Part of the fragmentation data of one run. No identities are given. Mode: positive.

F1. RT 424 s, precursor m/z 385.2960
133.0567(54)
143.0025(52)
146.0604(57)
174.0726(53)
197.1283(64)
201.1560(66)
211.0676(49)
233.0015(48)
241.1900(54)
257.1288(49)
321.2108(52)
340.2112(65)
343.1433(69)
359.2291(73)
361.2240(42)
383.1663(41)
385.2910(999)

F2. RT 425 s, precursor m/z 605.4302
158.9593(75)
195.1409(87)
197.1283(74)
209.1923(65)
219.1061(68)
226.9499(67)
235.1330(65)
240.1895(65)
301.1383(84)
302.1391(104)
314.2503(67)
323.2527(67)
332.2335(74)
345.6698(87)
354.2295(80)
362.3102(72)
389.8568(90)
437.1000(70)
545.5271(70)
559.2187(85)
603.5782(67)
605.4214(999)

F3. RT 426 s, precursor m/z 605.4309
158.1073(82)
175.0693(68)
221.0756(76)
226.9439(66)
235.1275(184)
236.1198(68)
243.9551(78)
280.0646(68)
324.2573(75)
332.2381(99)
333.2501(66)
334.2298(68)
362.2950(118)
363.2997(68)
391.2422(174)
392.2383(118)
407.1872(70)
408.2522(87)
472.1468(64)
589.3942(64)
603.5389(163)
605.4236(999)

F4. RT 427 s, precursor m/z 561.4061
195.1187(347)
207.1334(296)
269.0338(355)
280.2046(347)
288.9297(550)
310.1638(305)
371.2524(305)
391.2295(999)
402.1624(381)
423.2222(313)
472.2549(347)
493.1117(313)
500.3644(322)
506.2853(339)
542.4308(330)
559.3572(339)

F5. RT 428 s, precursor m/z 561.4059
173.0996(78)
231.1216(84)
242.1738(78)
247.0860(71)
292.2348(78)
356.9165(76)
370.2558(76)
391.2427(80)
408.8836(73)
409.2016(71)
419.2515(73)
426.8987(106)
443.2989(53)
451.6963(93)
458.6602(86)
495.7979(75)
519.1470(75)
558.3763(67)
561.3978(999)

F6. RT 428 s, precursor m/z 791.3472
121.0684(79)
217.1072(77)
220.9305(74)
234.1094(161)
243.1970(81)
318.0970(84)
381.2472(75)
391.2325(102)
392.2417(130)
441.2040(75)
633.3333(77)
676.2602(350)
677.2552(123)
678.2475(333)
679.2635(107)
702.5256(86)
721.0253(75)
761.8740(93)
770.3909(81)
789.3430(605)
789.5417(98)
791.3387(999)

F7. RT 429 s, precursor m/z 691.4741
141.0928(358)
190.1518(303)
194.1141(675)
196.1234(448)
208.1681(751)
212.1264(999)
228.1568(889)
236.1685(324)
246.1732(331)
255.1791(324)
297.2107(565)
298.2262(324)
325.2093(503)
367.2581(689)
381.2781(310)
391.2426(434)
392.2359(448)
438.2925(386)
456.3045(723)
478.3423(358)
542.3840(317)
663.4526(331)

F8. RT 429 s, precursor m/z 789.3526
161.1372(185)
219.1207(181)
220.9245(161)
234.1048(181)
385.1666(181)
391.2325(389)
392.2439(257)
418.2679(253)
418.8724(181)
419.1820(237)
420.1810(313)
423.3037(168)
468.1458(168)
491.2628(181)
581.1899(241)
674.9630(161)
676.2568(999)
677.2522(510)
678.2574(959)
679.2655(405)
771.9548(177)
786.5043(185)

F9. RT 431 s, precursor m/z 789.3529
149.0218(25)
226.9617(24)
234.1079(75)
252.1173(31)
336.0263(22)
347.1903(28)
352.0502(46)
353.0546(27)
354.0482(59)
366.2035(21)
423.3079(21)
478.3012(21)
490.2445(29)
581.1988(27)
676.2532(347)
677.2616(174)
678.2536(325)
679.2499(105)
680.2667(27)
770.3741(42)
787.4991(22)
789.3413(999)

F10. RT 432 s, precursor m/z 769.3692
132.0990(39)
166.1201(71)
184.1339(100)
185.1385(50)
194.1155(123)
228.1553(103)
238.1584(35)
284.0736(55)
297.2171(85)
325.2107(51)
326.2068(49)
329.0745(39)
438.2965(104)
439.2982(39)
443.1491(41)
456.3062(85)
559.2135(56)
655.2646(48)
690.8069(34)
713.4332(49)
765.5412(69)
767.3562(999)

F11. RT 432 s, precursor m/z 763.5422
140.9584(36)
184.1308(44)
194.1151(55)
215.1706(38)
228.0400(29)
228.1576(99)
284.0617(43)
297.2197(92)
302.0714(40)
325.2088(55)
438.2936(37)
443.1516(32)
445.1543(30)
456.3072(67)
513.1879(38)
555.3057(30)
560.2366(35)
662.0737(36)
695.8358(33)
747.4901(38)
761.8940(52)
763.5322(999)

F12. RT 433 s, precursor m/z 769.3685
166.1229(60)
184.1328(155)
194.1171(295)
195.1183(91)
197.1173(52)
212.1264(260)
214.9877(56)
228.1577(395)
229.1602(79)
286.0595(146)
297.2148(308)
304.0688(70)
325.2112(360)
326.2141(97)
328.0676(55)
438.2960(78)
443.1510(54)
456.3058(138)
559.2338(53)
628.2726(55)
767.3586(721)
769.3587(999)

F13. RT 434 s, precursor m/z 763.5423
67.0155(39)
166.1225(62)
184.1328(105)
194.1157(219)
212.1255(65)
228.1586(167)
297.2176(200)
302.0732(47)
325.2127(223)
326.2169(43)
438.2957(80)
456.3063(93)
540.2063(40)
557.2193(54)
626.2867(51)
628.2827(39)
654.2701(43)
655.2552(48)
760.5046(41)
761.5106(43)
761.5364(47)
763.5336(999)

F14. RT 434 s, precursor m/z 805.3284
189.1297(319)
305.2448(436)
325.1361(327)
351.2691(512)
353.9114(327)
374.9240(327)
433.3344(403)
451.2993(311)
527.2694(294)
531.6752(319)
555.3616(378)
692.2304(999)
693.2344(285)
694.2339(923)
696.2319(529)
713.3029(302)
726.4341(344)
742.5003(227)
749.3408(369)
788.4785(294)
801.9035(394)

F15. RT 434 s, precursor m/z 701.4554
90.9760(119)
103.0560(119)
152.8044(114)
211.1112(91)
256.1406(95)
285.1338(99)
307.2336(110)
336.8424(95)
351.2057(101)
411.2580(101)
433.2266(101)
476.2429(114)
588.3610(999)
589.3632(503)
590.3631(190)
620.4325(95)
657.4465(91)
665.4749(114)
680.4797(142)
684.3245(104)
698.4988(384)
699.4995(173)

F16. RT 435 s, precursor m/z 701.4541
132.0462(45)
154.0764(39)
201.0853(39)
213.1633(43)
248.1760(48)
278.1711(54)
288.9235(39)
349.2684(47)
351.1904(42)
430.8350(41)
492.3141(39)
512.7590(44)
587.3711(50)
588.3591(478)
588.9156(39)
589.3652(186)
590.3633(64)
667.3680(49)
680.4837(70)
698.5016(252)
699.5034(131)
701.4446(999)

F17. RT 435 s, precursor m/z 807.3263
219.1767(95)
229.8766(92)
357.1722(112)
394.1519(89)
452.2760(105)
453.2670(130)
480.7440(110)
481.1151(112)
533.3372(89)
542.2916(89)
555.1686(100)
597.1748(133)
672.2874(100)
692.2299(184)
693.3031(89)
694.2272(460)
695.2272(143)
696.2042(92)
697.2339(95)
793.0950(158)
799.2670(95)
805.3100(999)

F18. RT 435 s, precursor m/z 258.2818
120.9873(56)
123.0761(72)
133.0659(59)
165.1615(56)
189.1596(108)
205.7720(77)
207.9906(61)
217.1102(65)
219.0677(56)
220.1059(59)
235.1604(64)
237.1147(55)
240.2850(69)
255.2523(71)
258.2790(999)

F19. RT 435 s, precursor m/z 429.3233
72.0754(105)
131.9730(87)
145.1142(80)
162.9361(74)
187.0849(99)
189.1295(99)
194.1135(85)
214.9892(74)
215.1410(128)
223.1786(112)
226.9468(99)
228.9662(81)
259.0471(81)
282.0265(83)
290.9332(78)
291.0486(95)
307.1906(116)
341.1074(78)
411.1405(78)
425.1199(74)
427.3378(101)
429.3182(999)

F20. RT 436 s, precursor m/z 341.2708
106.0846(42)
107.0872(15)
126.0908(19)
162.1369(18)
170.9540(17)
188.0146(17)
192.1802(17)
195.0938(20)
207.1012(25)
208.1057(17)
217.0312(15)
265.0109(16)
274.2563(15)
283.2662(55)
298.1476(15)
301.1623(15)
318.2004(27)
322.3150(17)
324.3220(24)
326.3154(32)
339.1861(20)
341.2660(999)

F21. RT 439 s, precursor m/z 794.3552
234.1084(96)
347.1967(40)
354.0470(50)
449.1242(38)
491.2578(31)
567.1941(36)
580.2014(34)
581.2076(38)
664.2512(79)
665.2459(43)
676.2692(41)
677.2576(82)
678.2583(599)
679.2540(172)
680.2581(76)
681.2661(38)
691.2740(49)
777.6286(35)
790.3417(211)
790.4780(38)
791.3404(999)
792.3424(670)

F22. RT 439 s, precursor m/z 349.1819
137.1003(79)
151.0969(51)
164.8626(66)
184.1647(57)
209.1349(56)
232.8893(51)
235.1302(62)
240.9739(45)
251.0946(49)
270.3181(75)
275.2032(60)
282.8999(47)
285.1103(98)
295.9693(58)
304.2685(48)
309.2184(62)
321.1398(58)
328.6917(53)
330.9363(47)
333.3048(48)
344.1805(58)
349.1780(999)

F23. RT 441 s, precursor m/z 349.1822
108.0906(900)
140.1395(671)
211.0563(671)
217.0929(671)
226.1851(721)
235.0732(687)
237.0875(721)
243.7533(737)
257.1003(753)
262.1931(753)
273.9499(769)
275.2032(687)
278.8039(638)
282.9033(753)
303.2314(622)
309.0679(802)
327.2139(687)
333.2867(737)
335.2262(671)
346.2662(622)
347.1397(999)
347.2566(721)

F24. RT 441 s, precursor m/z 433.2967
93.0705(345)
107.9623(327)
123.1160(327)
158.9619(364)
213.1287(355)
222.1157(401)
226.9501(999)
228.9514(336)
301.2210(373)
311.2926(364)
312.2814(327)
337.2225(336)
353.2490(345)
360.8194(355)
366.2650(457)
372.3004(401)
391.1629(355)
409.2666(336)
413.1371(364)
415.3529(345)
430.3918(504)
431.1669(345)

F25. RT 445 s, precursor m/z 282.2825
121.1033(461)
156.1361(560)
170.1531(812)
177.1612(999)
184.1616(549)
195.0961(428)
198.1830(417)
199.2014(439)
203.1393(406)
206.1031(428)
219.1500(703)
242.2386(516)
243.2278(505)
244.1350(406)
257.0742(395)
262.1119(395)
280.1908(395)

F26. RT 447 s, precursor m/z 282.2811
143.1070(57)
149.0338(86)
156.1510(63)
177.1583(66)
180.9882(66)
184.1727(42)
212.0893(57)
228.2287(54)
236.1592(66)
242.1333(76)
242.2572(74)
282.2787(999)

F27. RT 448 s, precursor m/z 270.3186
83.9870(67)
97.0972(59)
109.1025(69)
142.1302(54)
149.1336(50)
156.0616(71)
156.1437(70)
158.1872(54)
176.1161(69)
177.1690(69)
203.1366(74)
204.9961(59)
219.0971(54)
223.2112(53)
226.8298(59)
226.9857(64)
230.2478(61)
251.1414(56)
268.2622(380)
270.3155(999)

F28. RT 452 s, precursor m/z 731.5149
158.9641(90)
206.1632(66)
221.1405(61)
263.1442(71)
305.2582(80)
363.2916(66)
396.2843(75)
400.1249(88)
415.2020(65)
429.2539(71)
452.1191(109)
455.1246(66)
456.0933(77)
521.2348(95)
578.7632(70)
620.1537(78)
676.7479(63)
690.8784(75)
729.3002(78)
729.4208(71)
729.9507(70)
731.5040(999)

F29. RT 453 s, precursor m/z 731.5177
203.0656(32)
210.0363(32)
227.1775(32)
231.0850(42)
235.1204(33)
242.9206(33)
289.1804(36)
392.3398(34)
393.1327(30)
424.8938(32)
479.0475(52)
517.3431(30)
544.7084(40)
546.7728(38)
588.0846(44)
590.9503(34)
654.8042(34)
657.3940(30)
714.4819(36)
727.4615(70)
729.4932(50)
731.5068(999)

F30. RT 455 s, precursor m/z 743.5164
176.1109(485)
215.1409(386)
224.1281(405)
288.1999(416)
303.2378(425)
390.0529(455)
390.3321(445)
391.2528(396)
393.2145(821)
398.3037(396)
436.2720(425)
466.5367(772)
546.8989(396)
598.8342(485)
653.2522(416)
698.3430(445)
721.5114(396)
723.4788(425)
725.5220(603)
727.5223(396)
740.4365(416)
741.4993(999)

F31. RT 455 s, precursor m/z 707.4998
158.9617(760)
194.1162(563)
201.1586(563)
237.1606(647)
288.9065(661)
352.1906(535)
363.1969(549)
372.0962(549)
391.2370(788)
392.2974(999)
429.2416(549)
437.2037(718)
439.3120(549)
446.2180(577)
514.2607(535)
560.8762(619)
590.3798(718)
623.7625(661)
630.4462(549)
661.0125(549)
673.5366(746)
692.4908(549)

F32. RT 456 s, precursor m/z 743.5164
133.0889(27)
181.1224(22)
226.9499(22)
260.1729(21)
268.9588(25)
321.0967(25)
376.2353(30)
392.3050(35)
393.2241(33)
397.2918(24)
398.4312(23)
430.9013(22)
505.3319(23)
536.8503(22)
588.3945(34)
628.8536(27)
672.8452(24)
698.8276(25)
725.4961(38)
741.4994(96)
741.5641(28)
743.5061(999)

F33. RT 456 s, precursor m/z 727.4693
167.1139(239)
203.1482(182)
226.9532(513)
234.1061(326)
247.1675(178)
273.1136(204)
288.9440(204)
325.1324(196)
328.8249(174)
349.2017(178)
374.3113(174)
379.9273(235)
518.3268(235)
600.3634(769)
613.3876(274)
614.3711(999)
641.3832(230)
663.4888(230)
724.4539(182)
725.1628(178)
725.3698(291)
725.4875(196)

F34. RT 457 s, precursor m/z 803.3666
138.0526(63)
147.1111(66)
226.9452(63)
235.1239(76)
243.9458(82)
245.1378(69)
247.9160(85)
356.2890(82)
365.2028(80)
418.1806(65)
474.2597(79)
665.2672(65)
676.2507(307)
677.2683(165)
678.2454(222)
679.2520(109)
681.2920(66)
690.2700(122)
692.2831(148)
693.2763(85)
737.3912(65)
803.3579(999)

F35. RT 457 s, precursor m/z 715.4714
99.1338(64)
234.1051(129)
249.1429(61)
278.1871(65)
288.0515(68)
368.2253(59)
371.2525(64)
376.3099(92)
430.9138(83)
500.7430(65)
505.3192(64)
506.3301(59)
555.8164(64)
588.2063(73)
600.3552(74)
602.3779(999)
603.3831(297)
604.3830(97)
616.6405(66)
659.7703(60)
697.3448(63)
713.4472(247)

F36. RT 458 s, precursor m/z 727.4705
123.0165(31)
154.0963(30)
161.0136(26)
167.0650(26)
227.1059(27)
234.1097(76)
266.7828(27)
276.1539(66)
290.1681(39)
321.2074(31)
339.1585(27)
363.8880(34)
600.3623(398)
601.3654(122)
614.3766(77)
615.3723(28)
616.3809(54)
663.4651(35)
663.5281(29)
687.5509(32)
707.5236(34)
727.4598(999)

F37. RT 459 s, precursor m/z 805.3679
234.1075(69)
235.1167(27)
352.0534(31)
354.0558(37)
361.2087(35)
579.2005(25)
676.2535(238)
677.2590(87)
678.2531(270)
679.2508(84)
690.2711(96)
691.2695(33)
692.2703(45)
693.2698(27)
803.3558(999)

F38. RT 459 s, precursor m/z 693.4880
139.1115(306)
140.1512(306)
185.1300(466)
212.1250(859)
227.1478(346)
228.1591(999)
229.1634(373)
229.1982(293)
252.1922(626)
284.9151(333)
297.2174(666)
298.2229(333)
325.2101(559)
326.2103(353)
362.9241(573)
376.3144(293)
384.8661(346)
439.3125(346)
456.3102(806)
457.2991(420)
562.3104(313)
665.5055(320)

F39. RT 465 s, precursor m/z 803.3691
150.0954(333)
165.0952(310)
226.9504(719)
248.1260(378)
361.2162(310)
368.8787(310)
386.2733(341)
446.3069(363)
452.1494(371)
491.3058(371)
581.1991(386)
676.2568(999)
678.2537(636)
721.0472(326)
724.7289(318)
728.1461(371)
742.0305(326)
745.7762(318)
749.7547(318)
757.2560(356)
800.3934(348)
801.4381(333)

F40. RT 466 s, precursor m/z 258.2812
91.1241(62)
97.0993(46)
178.9901(77)
200.8625(58)
226.1591(54)
231.1792(46)
234.1544(43)
240.2689(60)
256.1851(42)
256.2612(81)
256.3006(91)
258.2782(999)

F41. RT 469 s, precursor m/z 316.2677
97.0995(29)
105.0681(106)
106.0847(31)
111.1246(29)
122.0965(131)
123.0588(26)
136.0515(37)
148.0763(55)
178.1167(29)
178.1698(31)
190.1278(32)
218.1532(34)
232.1734(26)
236.2183(38)
249.2566(28)
256.2685(31)
274.1251(31)
274.2569(36)
291.9024(44)
294.1443(33)
314.3076(27)
316.2643(999)

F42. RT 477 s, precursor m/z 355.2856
99.0784(50)
111.1203(48)
142.1570(50)
147.0832(48)
218.0176(45)
242.0874(61)
281.2453(58)
288.9209(118)
295.2842(78)
295.3260(55)
308.9700(48)
313.1508(47)
313.2929(71)
317.2745(50)
325.2080(66)
331.3021(135)
332.3038(58)
335.2860(49)
337.1713(48)
353.2076(68)
353.3022(762)
355.2814(999)

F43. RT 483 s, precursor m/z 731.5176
189.8668(507)
214.0596(333)
226.9522(579)
273.1698(317)
276.9460(460)
343.3023(317)
356.9848(317)
359.0900(381)
375.2981(389)
388.2281(460)
406.2364(333)
494.5630(325)
518.3183(381)
527.0823(333)
588.6993(365)
603.3883(531)
609.3529(381)
654.8722(357)
667.4238(381)
677.3917(325)
722.4488(333)
729.4877(999)

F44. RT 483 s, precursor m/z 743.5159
166.0608(68)
226.9532(68)
242.9306(91)
298.1683(63)
366.2689(63)
367.1989(69)
373.2650(68)
396.2949(79)
450.2600(63)
465.3475(64)
578.2954(77)
613.3489(59)
678.4333(77)
706.9651(63)
709.4440(71)
724.4831(58)
725.4717(81)
725.5181(89)
727.5249(54)
741.4863(157)
741.6083(58)
743.5074(999)

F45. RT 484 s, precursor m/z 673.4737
128.9496(279)
152.9914(226)
207.1391(236)
209.0398(216)
304.8831(226)
340.1562(252)
362.2837(242)
371.2141(247)
392.3118(331)
393.2197(352)
402.4180(279)
427.2856(226)
442.3296(357)
465.2926(226)
467.1693(263)
551.0125(284)
622.7942(231)
635.8757(258)
655.4578(578)
659.3869(242)
671.4381(999)
671.4972(384)

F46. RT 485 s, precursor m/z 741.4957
48.9646(268)
147.1159(343)
151.1066(365)
174.0936(276)
226.9492(298)
247.1989(298)
311.9260(268)
349.1821(268)
370.7426(328)
374.3229(283)
378.1952(276)
394.2193(298)
434.8602(298)
441.2586(276)
470.1855(313)
477.3465(291)
498.1542(276)
649.1237(276)
706.8057(336)
707.7902(336)
726.5201(306)
741.4855(999)

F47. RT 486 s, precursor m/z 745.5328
133.0660(5)
226.9518(7)
251.1859(5)
417.2573(6)
741.4288(9)
741.5013(10)
742.4902(8)
743.5076(55)
745.5222(999)

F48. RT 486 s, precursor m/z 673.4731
122.0955(27)
159.1125(26)
226.9576(25)
252.1300(30)
331.1788(30)
341.2033(27)
348.2466(25)
349.1946(23)
350.1881(27)
373.1956(27)
389.9080(29)
393.2283(53)
406.3283(29)
418.2744(23)
488.1874(25)
553.0093(29)
560.3350(31)
645.0785(25)
655.4473(90)
656.4569(36)
671.4427(24)
673.4657(999)

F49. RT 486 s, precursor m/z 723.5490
149.1294(146)
173.1322(163)
175.1487(120)
211.1458(107)
219.1336(109)
237.1628(143)
255.1680(127)
273.1868(136)
291.1956(240)
335.2218(105)
615.4802(125)
633.4857(260)
651.4952(185)
652.4952(112)
669.5087(390)
670.5176(127)
687.5190(999)
688.5242(375)
689.5292(233)
705.5297(459)
706.5321(215)
707.5352(135)

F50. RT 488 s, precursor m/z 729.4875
135.0800(46)
226.9500(43)
292.1958(79)
300.1993(48)
315.1508(42)
319.2912(43)
362.3861(44)
599.4732(44)
602.3776(193)
603.3739(123)
615.4030(67)
616.4142(51)
617.3910(53)
635.4998(59)
671.5189(86)
689.5206(94)
690.5491(119)
703.3336(45)
707.5356(137)
725.5439(80)
726.5578(47)
729.4769(999)

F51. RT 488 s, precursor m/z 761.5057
158.9644(67)
226.9508(67)
230.1304(65)
288.9305(59)
301.1725(56)
436.4430(64)
452.2564(64)
475.3050(58)
556.8647(45)
758.4340(74)
759.4893(82)
761.4963(999)

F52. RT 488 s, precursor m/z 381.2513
107.9685(45)
147.1184(44)
161.0919(52)
174.0963(54)
184.1079(50)
202.1339(43)
205.0990(44)
210.1238(53)
223.1015(47)
223.1640(59)
226.1202(54)
236.1107(49)
250.1586(48)
305.2343(44)
312.2297(43)
321.1896(50)
329.2294(53)
332.7308(51)
350.7433(44)
366.2496(43)
372.2389(55)
381.2482(999)

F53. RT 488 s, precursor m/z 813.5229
187.1123(48)
216.1027(39)
262.0899(59)
307.2509(47)
343.1988(46)
354.2558(49)
370.3136(40)
381.7568(52)
477.1988(43)
499.9729(41)
637.3573(45)
709.7615(67)
745.5214(999)
745.8326(41)
746.5234(626)
747.5326(151)
748.5127(45)
763.4852(41)
770.6899(42)
793.4993(43)
809.5150(42)
810.8444(41)

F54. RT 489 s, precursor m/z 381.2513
133.0934(49)
153.0479(54)
161.0943(47)
165.1641(45)
174.0961(63)
181.1062(59)
192.1441(45)
197.0938(55)
214.1350(59)
219.1487(65)
226.9558(47)
273.1957(77)
291.1946(52)
294.1877(63)
318.2888(48)
319.2444(47)
337.1964(51)
349.1643(48)
363.1783(115)
372.2461(51)
372.7373(53)
381.2469(999)

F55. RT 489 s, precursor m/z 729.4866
167.0881(201)
217.1219(201)
226.9468(266)
274.2000(227)
276.2089(196)
330.2230(227)
354.2293(236)
505.3227(218)
506.3164(227)
560.6077(222)
602.3792(807)
603.3766(218)
616.3774(257)
617.3988(231)
634.5072(201)
646.4637(209)
653.5043(279)
671.5076(275)
672.5188(249)
689.5286(999)
708.5311(205)
725.5444(262)

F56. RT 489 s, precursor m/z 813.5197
192.1800(76)
226.9498(98)
273.1069(68)
339.0520(96)
371.3021(66)
594.4493(74)
703.9084(100)
734.9283(74)
745.5168(999)
746.0800(68)
746.5190(533)
747.5291(182)
752.1266(66)
777.4487(59)
809.5181(70)

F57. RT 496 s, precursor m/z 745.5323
161.1348(37)
226.9499(55)
349.2053(37)
351.2875(33)
375.2206(37)
412.2957(37)
420.2385(34)
431.3228(36)
434.8185(41)
435.1672(43)
442.3337(34)
518.3267(33)
579.1135(33)
616.7737(38)
636.2447(37)
676.5157(41)
685.7566(39)
692.9209(34)
741.4838(43)
742.4874(57)
742.5477(34)
743.5032(999)

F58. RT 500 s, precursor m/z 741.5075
136.0908(221)
159.1152(231)
175.1486(186)
207.1136(201)
207.1853(196)
277.1714(241)
293.2128(216)
305.1721(331)
313.2848(226)
317.2215(291)
337.0181(216)
374.2731(191)
392.2741(186)
468.3064(196)
547.3099(206)
650.4792(186)
673.4556(186)
686.5126(326)
699.5128(221)
725.4975(788)
726.4931(326)
741.4970(999)

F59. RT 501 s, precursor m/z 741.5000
123.0738(308)
226.9478(315)
227.9703(300)
229.0715(323)
332.8466(308)
393.2264(466)
420.2749(353)
472.9079(300)
481.3158(330)
543.2930(308)
549.8445(323)
598.4106(323)
620.2630(473)
668.5027(308)
697.3599(383)
706.5405(360)
725.4846(999)
727.1682(383)
727.5063(300)
737.6014(360)
739.4769(473)
741.4894(931)

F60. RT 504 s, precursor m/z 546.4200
149.1239(463)
164.0609(504)
194.1162(546)
203.1240(484)
205.0532(525)
260.1953(659)
261.1959(556)
279.1830(463)
320.2190(700)
320.2554(474)
350.2995(628)
352.2505(628)
369.1728(608)
385.2901(690)
388.2826(958)
402.2963(999)
403.2978(587)
420.3094(865)
461.3581(484)
511.3328(865)
525.5335(474)
544.3865(536)

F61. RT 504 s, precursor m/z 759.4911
216.9196(90)
237.9706(76)
258.8902(112)
282.0599(98)
300.2128(88)
377.3129(74)
387.2750(74)
433.2781(118)
472.1985(72)
620.9424(76)
647.2281(76)
666.6073(86)
724.6319(86)
739.5812(94)
740.6371(74)
750.1857(51)
754.3881(90)
757.1019(84)
757.4640(63)
759.4799(999)

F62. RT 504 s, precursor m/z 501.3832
90.9759(622)
157.0952(596)
158.9659(765)
226.9483(999)
254.1437(700)
272.2293(506)
313.2665(545)
362.9202(506)
376.7062(467)
384.1515(402)
403.1247(519)
403.2406(752)
412.2510(493)
433.2592(467)
480.4081(467)

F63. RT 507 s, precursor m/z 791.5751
140.0666(37)
158.9595(55)
213.1783(30)
226.9441(33)
279.0966(31)
304.2653(34)
312.9995(34)
332.1977(33)
367.2029(31)
430.9019(30)
458.3756(31)
461.1454(33)
567.8802(30)
575.1553(30)
621.3158(31)
645.3068(42)
690.7913(34)
770.3483(34)
787.9539(36)
788.5375(37)
789.5701(83)
791.5641(999)

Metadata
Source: Cyanobacteria
Instrument: maXis
Preparation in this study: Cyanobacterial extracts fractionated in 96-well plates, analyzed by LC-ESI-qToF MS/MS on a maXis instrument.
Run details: method: LC-ESI-qToF MS/MS, maXis
Data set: Cyanobacteria
Repository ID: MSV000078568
